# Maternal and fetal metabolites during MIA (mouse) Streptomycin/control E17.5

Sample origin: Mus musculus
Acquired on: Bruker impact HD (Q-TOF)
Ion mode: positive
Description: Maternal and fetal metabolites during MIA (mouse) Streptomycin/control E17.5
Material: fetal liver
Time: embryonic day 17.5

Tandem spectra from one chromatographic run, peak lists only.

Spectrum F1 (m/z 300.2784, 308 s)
| Mass | I |
| ---: | ---: |
| 140.1429 | 22 |
| 175.0392 | 9 |
| 216.0154 | 5 |
| 222.1582 | 5 |
| 231.1083 | 18 |
| 235.1647 | 7 |
| 252.9930 | 5 |
| 269.9947 | 6 |
| 284.2607 | 7 |
| 300.2782 | 100 |

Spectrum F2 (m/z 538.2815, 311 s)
| Mass | I |
| ---: | ---: |
| 148.0041 | 42 |
| 150.0008 | 6 |
| 419.8024 | 6 |
| 446.6573 | 7 |
| 500.2154 | 8 |
| 502.2632 | 16 |
| 507.5015 | 8 |
| 520.2630 | 17 |
| 532.8705 | 6 |
| 538.2779 | 100 |

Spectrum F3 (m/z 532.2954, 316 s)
| Mass | I |
| ---: | ---: |
| 126.0215 | 40 |
| 281.1638 | 16 |
| 293.2277 | 27 |
| 439.0440 | 16 |
| 444.9866 | 17 |
| 464.8630 | 16 |
| 478.2673 | 100 |
| 479.2599 | 34 |
| 496.2772 | 56 |
| 497.2758 | 20 |

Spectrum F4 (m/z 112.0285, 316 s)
| Mass | I |
| ---: | ---: |
| 84.0174 | 14 |
| 93.0191 | 17 |
| 97.0301 | 13 |
| 99.0206 | 13 |
| 100.0134 | 13 |
| 102.0066 | 11 |
| 109.0372 | 28 |
| 112.0281 | 100 |

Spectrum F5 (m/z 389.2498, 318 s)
| Mass | I |
| ---: | ---: |
| 168.0582 | 17 |
| 222.9272 | 18 |
| 245.0518 | 14 |
| 261.0175 | 14 |
| 296.9503 | 14 |
| 330.9483 | 15 |
| 344.0135 | 19 |
| 380.3461 | 17 |
| 387.2316 | 19 |
| 389.2524 | 100 |

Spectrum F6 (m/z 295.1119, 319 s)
| Mass | I |
| ---: | ---: |
| 134.0949 | 55 |
| 140.0084 | 11 |
| 143.0226 | 11 |
| 177.0142 | 10 |
| 192.0982 | 18 |
| 206.0159 | 11 |
| 219.0132 | 10 |
| 237.0981 | 19 |
| 293.1784 | 10 |
| 295.1127 | 100 |

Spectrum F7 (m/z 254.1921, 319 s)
| Mass | I |
| ---: | ---: |
| 135.0028 | 3 |
| 177.0957 | 3 |
| 196.1107 | 4 |
| 197.1225 | 3 |
| 209.1190 | 3 |
| 216.0826 | 3 |
| 224.1456 | 30 |
| 225.1574 | 3 |
| 237.0600 | 3 |
| 254.1912 | 100 |

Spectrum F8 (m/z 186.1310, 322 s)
| Mass | I |
| ---: | ---: |
| 78.0041 | 10 |
| 81.0735 | 12 |
| 145.1018 | 18 |
| 161.9727 | 10 |
| 163.1142 | 100 |
| 164.0619 | 22 |
| 167.0261 | 14 |
| 181.0879 | 11 |
| 181.1234 | 38 |
| 186.1325 | 38 |

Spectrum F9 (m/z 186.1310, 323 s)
| Mass | I |
| ---: | ---: |
| 79.0173 | 20 |
| 121.0698 | 14 |
| 127.0995 | 19 |
| 139.0428 | 14 |
| 145.1035 | 17 |
| 149.0142 | 22 |
| 162.8448 | 12 |
| 163.1152 | 100 |
| 181.1251 | 35 |
| 186.1303 | 64 |

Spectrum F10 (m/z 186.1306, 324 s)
| Mass | I |
| ---: | ---: |
| 107.0532 | 9 |
| 127.0951 | 10 |
| 145.1011 | 14 |
| 163.0731 | 11 |
| 163.1162 | 100 |
| 164.1092 | 10 |
| 181.1067 | 9 |
| 181.1266 | 29 |
| 182.1144 | 9 |
| 186.1290 | 51 |

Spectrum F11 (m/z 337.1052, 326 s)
| Mass | I |
| ---: | ---: |
| 86.0098 | 8 |
| 165.0080 | 15 |
| 174.0293 | 7 |
| 177.0074 | 7 |
| 219.0112 | 7 |
| 227.9930 | 7 |
| 229.0646 | 10 |
| 274.0900 | 7 |
| 323.0893 | 8 |
| 337.1049 | 100 |

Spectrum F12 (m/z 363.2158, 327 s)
| Mass | I |
| ---: | ---: |
| 123.0801 | 14 |
| 173.1372 | 12 |
| 187.1210 | 12 |
| 223.1527 | 12 |
| 309.1881 | 11 |
| 327.1923 | 10 |
| 331.1095 | 10 |
| 345.2075 | 43 |
| 361.2036 | 13 |
| 363.2145 | 100 |
